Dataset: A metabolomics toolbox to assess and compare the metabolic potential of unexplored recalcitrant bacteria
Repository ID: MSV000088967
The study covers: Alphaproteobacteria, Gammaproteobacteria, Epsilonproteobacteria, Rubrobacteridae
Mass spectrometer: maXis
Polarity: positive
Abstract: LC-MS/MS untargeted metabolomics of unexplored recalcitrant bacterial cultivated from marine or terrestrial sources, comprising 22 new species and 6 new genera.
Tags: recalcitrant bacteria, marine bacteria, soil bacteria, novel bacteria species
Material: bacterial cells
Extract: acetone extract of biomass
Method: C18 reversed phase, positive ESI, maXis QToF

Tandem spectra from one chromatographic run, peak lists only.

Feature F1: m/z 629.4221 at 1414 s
626.9177,6
626.9426,7
627.4178,7
627.5154,14
629.4221,1000

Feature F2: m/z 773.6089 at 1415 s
743.4911,11
771.5278,6
771.5894,13
773.6094,1000

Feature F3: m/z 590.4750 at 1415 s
348.2501,29
588.3843,278
588.4201,592
588.8854,286
588.9224,574
590.4750,1000

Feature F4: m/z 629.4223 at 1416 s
627.5156,12
629.4226,1000

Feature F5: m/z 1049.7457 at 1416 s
769.5058,29
770.5082,12
841.5270,13
1046.7355,9
1047.7383,30
1049.7461,1000

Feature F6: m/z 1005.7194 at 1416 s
725.4794,13
1003.7039,11
1005.7201,1000

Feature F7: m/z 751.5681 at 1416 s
629.4230,5
700.4690,8
749.5170,8
751.5679,1000

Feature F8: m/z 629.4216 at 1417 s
627.5159,14
629.4227,1000

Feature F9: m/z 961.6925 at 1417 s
681.4551,6
959.6755,11
961.6939,1000

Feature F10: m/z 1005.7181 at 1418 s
725.4825,12
744.4956,7
797.5012,8
1003.6972,7
1003.7368,9
1005.7194,1000

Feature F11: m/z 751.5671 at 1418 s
749.5075,15
750.0209,15
751.5683,1000

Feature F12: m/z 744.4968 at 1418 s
742.4941,6
744.4977,1000

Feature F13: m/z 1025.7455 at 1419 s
727.4939,14
743.4902,13
744.4927,6
815.5092,6
1023.7294,48
1025.7456,1000

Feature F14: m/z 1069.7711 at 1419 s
771.5208,23
772.5261,10
787.5173,19
788.5183,9
1067.7572,36
1069.7721,1000

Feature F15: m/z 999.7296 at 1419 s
701.4760,13
743.4874,7
996.7730,7
997.6978,34
999.7294,1000

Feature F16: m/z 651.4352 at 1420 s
227.1997,5
649.4481,9
651.4359,1000

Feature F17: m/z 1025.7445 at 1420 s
727.4949,12
728.4974,5
743.4906,12
744.4938,5
815.5113,5
1023.7303,25
1025.7454,1000

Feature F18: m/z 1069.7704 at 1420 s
771.5215,29
772.5253,14
787.5154,30
788.5206,14
859.5380,8
1067.7556,23
1069.7710,1000

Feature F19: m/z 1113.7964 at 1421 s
815.5466,33
816.5505,19
831.5422,35
832.5459,15
903.5621,7
917.5786,5
1111.7787,19
1113.7964,1000

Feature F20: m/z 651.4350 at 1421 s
571.3633,6
649.4446,7
651.4347,1000

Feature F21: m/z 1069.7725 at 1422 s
489.2664,6
771.5211,26
772.5233,12
787.5153,26
788.5172,14
859.5372,8
1067.7562,31
1069.7711,1000

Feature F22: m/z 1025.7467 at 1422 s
727.4951,13
728.4991,7
743.4894,13
744.4929,6
815.5099,6
1023.7313,32
1025.7457,1000

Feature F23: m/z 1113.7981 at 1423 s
533.2947,6
815.5472,34
816.5507,16
831.5414,31
832.5461,18
833.5491,5
903.5605,6
1111.7809,19
1113.7966,1000

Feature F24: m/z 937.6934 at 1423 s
935.6769,38
937.6919,1000

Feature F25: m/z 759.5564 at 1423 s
419.2249,5
759.5578,1000

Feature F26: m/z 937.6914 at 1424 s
935.6786,36
937.6937,1000

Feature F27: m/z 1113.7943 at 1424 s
533.2927,6
787.5176,6
815.5479,44
816.5510,18
817.5530,6
831.5429,38
832.5455,16
833.5522,7
903.5624,7
1111.7819,36
1113.7979,1000

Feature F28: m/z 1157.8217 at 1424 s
577.3170,6
831.5421,6
859.5726,47
860.5759,23
861.5814,7
875.5686,47
876.5723,25
877.5777,9
947.5918,7
1155.8074,16
1157.8240,1000

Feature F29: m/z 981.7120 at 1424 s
590.4058,5
590.9085,6
683.4702,6
699.4622,8
979.7036,108
980.1732,5
981.7193,1000

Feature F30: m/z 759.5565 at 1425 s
759.5566,1000

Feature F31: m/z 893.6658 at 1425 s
891.6068,16
891.6517,38
891.9302,17
892.1187,13
893.6663,1000

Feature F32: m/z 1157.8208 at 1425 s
577.3206,6
859.5721,40
860.5746,21
861.5795,7
875.5681,43
876.5706,23
877.5756,9
947.5886,6
1093.7687,5
1155.8065,26
1157.8224,1000

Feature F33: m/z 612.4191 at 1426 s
580.3954,7
589.4020,5
610.4327,102
610.8996,10
612.4194,1000

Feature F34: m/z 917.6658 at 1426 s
915.5948,7
915.6276,8
917.6661,1000

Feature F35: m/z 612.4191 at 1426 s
610.3969,13
610.4321,109
610.8955,11
612.4189,1000

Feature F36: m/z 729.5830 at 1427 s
686.4358,7
698.4860,5
706.8169,5
727.5044,10
728.0095,7
729.5839,1000

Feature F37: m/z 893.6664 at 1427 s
891.6505,85
891.9312,27
892.0756,6
892.1193,65
893.6665,1000

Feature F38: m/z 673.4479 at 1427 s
227.2007,7
593.3777,6
671.5421,47
673.4489,1000

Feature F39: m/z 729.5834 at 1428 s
686.4375,30
687.4421,10
729.5840,1000

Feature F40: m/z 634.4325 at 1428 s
566.3492,6
632.4459,67
634.4329,1000
